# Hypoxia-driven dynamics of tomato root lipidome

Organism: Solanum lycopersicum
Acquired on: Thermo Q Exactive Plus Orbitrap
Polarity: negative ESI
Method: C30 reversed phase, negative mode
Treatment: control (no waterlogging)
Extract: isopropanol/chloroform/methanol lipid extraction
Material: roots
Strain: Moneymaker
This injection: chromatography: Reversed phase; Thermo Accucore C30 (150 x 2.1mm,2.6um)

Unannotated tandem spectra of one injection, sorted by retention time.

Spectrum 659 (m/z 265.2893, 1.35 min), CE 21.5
m/z | intensity
69.9964 | 522
79.9568 | 345
96.9583 | 999

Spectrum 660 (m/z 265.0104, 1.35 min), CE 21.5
m/z | intensity
96.9583 | 999

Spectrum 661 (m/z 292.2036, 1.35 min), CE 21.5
m/z | intensity
79.9560 | 23
95.9596 | 22
167.1016 | 26
207.9668 | 24
292.2032 | 999

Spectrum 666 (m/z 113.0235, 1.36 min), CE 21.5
m/z | intensity
68.9942 | 999

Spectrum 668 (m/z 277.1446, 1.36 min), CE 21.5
m/z | intensity
79.9569 | 451
121.0286 | 195
127.1112 | 273
134.0360 | 459
134.8935 | 238
219.8308 | 222
233.1541 | 213
277.1480 | 999

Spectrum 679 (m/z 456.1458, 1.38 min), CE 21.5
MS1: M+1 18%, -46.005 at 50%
m/z | intensity
69.9964 | 999
70.0001 | 151
99.9244 | 574
100.9322 | 155
115.9192 | 387
144.9225 | 554
219.0582 | 95
315.3647 | 100
356.8174 | 130
411.1493 | 771

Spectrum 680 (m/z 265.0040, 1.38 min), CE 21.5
m/z | intensity
96.9583 | 999

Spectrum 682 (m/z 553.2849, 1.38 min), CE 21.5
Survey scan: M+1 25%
m/z | intensity
265.1478 | 999
434.1892 | 35
553.2853 | 592

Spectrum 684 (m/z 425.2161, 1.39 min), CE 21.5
m/z | intensity
112.9842 | 999
141.0467 | 102
250.2905 | 130
346.0323 | 785
420.1526 | 135

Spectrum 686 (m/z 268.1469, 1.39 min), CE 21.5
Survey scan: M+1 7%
m/z | intensity
60.0069 | 7
70.9705 | 8
125.8410 | 7
146.1842 | 7
221.8416 | 19
249.1472 | 8
268.1472 | 999

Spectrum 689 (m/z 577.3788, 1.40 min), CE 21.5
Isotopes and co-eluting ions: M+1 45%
m/z | intensity
142.0872 | 33
179.1079 | 34
265.1478 | 999
266.1523 | 64
357.1367 | 42
376.3756 | 36
399.2471 | 35
575.6440 | 37

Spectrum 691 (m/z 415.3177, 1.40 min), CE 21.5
m/z | intensity
102.0546 | 407
112.9841 | 106
156.8896 | 194
196.9745 | 98
205.1318 | 112
265.1474 | 999
266.1518 | 610
267.1445 | 173
273.7280 | 105
327.2716 | 102

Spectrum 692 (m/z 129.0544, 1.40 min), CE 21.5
m/z | intensity
55.4898 | 290
67.4023 | 306
70.8561 | 920
70.8603 | 999
85.0279 | 331
119.7037 | 316

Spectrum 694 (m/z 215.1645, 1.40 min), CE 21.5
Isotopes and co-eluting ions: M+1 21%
m/z | intensity
59.0123 | 220
70.0420 | 550
70.0463 | 384
125.8719 | 324
153.1278 | 101
157.8623 | 187
215.1644 | 999

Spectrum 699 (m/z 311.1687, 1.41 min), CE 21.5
m/z | intensity
139.1118 | 62
171.1016 | 386
183.1021 | 13
185.1176 | 29
201.1124 | 87
265.1478 | 18
275.2019 | 60
293.2122 | 128
311.1688 | 999

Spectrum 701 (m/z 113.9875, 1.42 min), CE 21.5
m/z | intensity
68.9942 | 999
69.9925 | 152
69.9968 | 998
97.9298 | 166
113.9874 | 165

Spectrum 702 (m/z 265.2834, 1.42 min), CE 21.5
m/z | intensity
96.9583 | 999

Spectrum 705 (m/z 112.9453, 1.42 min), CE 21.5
m/z | intensity
68.9942 | 999

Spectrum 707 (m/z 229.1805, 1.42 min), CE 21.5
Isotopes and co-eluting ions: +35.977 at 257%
m/z | intensity
55.0549 | 85
59.0122 | 436
70.9159 | 557
112.9845 | 142
125.8716 | 131
182.9878 | 918
184.8626 | 108
199.8497 | 122
229.1803 | 999

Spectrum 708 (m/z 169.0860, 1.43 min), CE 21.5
m/z | intensity
125.0958 | 999
132.9481 | 101
134.8644 | 259
134.8934 | 396
169.0863 | 290

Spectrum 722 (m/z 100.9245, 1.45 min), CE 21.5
m/z | intensity
83.9289 | 12
100.9245 | 999

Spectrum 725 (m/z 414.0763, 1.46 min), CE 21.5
m/z | intensity
99.9243 | 40
112.9839 | 42
257.0467 | 50
265.1478 | 999
266.1493 | 78
370.0875 | 50

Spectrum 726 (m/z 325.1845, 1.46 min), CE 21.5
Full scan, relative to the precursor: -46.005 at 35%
m/z | intensity
64.0574 | 27
199.8874 | 33
325.1834 | 999

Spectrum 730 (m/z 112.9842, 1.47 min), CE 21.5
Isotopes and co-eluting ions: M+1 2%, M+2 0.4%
m/z | intensity
68.9942 | 999
112.9842 | 104

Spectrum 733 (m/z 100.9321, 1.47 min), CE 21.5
m/z | intensity
83.0023 | 10
100.9321 | 999

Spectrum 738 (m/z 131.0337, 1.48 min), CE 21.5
m/z | intensity
63.9031 | 109
71.0761 | 579
85.0644 | 240
87.0436 | 438
99.9243 | 999
113.9249 | 637
131.0336 | 341

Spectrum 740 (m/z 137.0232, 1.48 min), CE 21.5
m/z | intensity
76.9234 | 61
93.0443 | 81
109.0715 | 64
137.0232 | 999

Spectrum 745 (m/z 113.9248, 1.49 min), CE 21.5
m/z | intensity
57.9255 | 22
68.9942 | 587
69.9976 | 530
97.9297 | 111
113.9248 | 999

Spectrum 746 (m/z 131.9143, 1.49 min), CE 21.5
m/z | intensity
69.0683 | 455
99.9242 | 253
100.9319 | 53
115.9193 | 999

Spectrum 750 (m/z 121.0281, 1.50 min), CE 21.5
m/z | intensity
64.7500 | 23
69.1523 | 599
69.6336 | 25
80.2357 | 24
97.2643 | 31
104.1237 | 27
121.0281 | 999
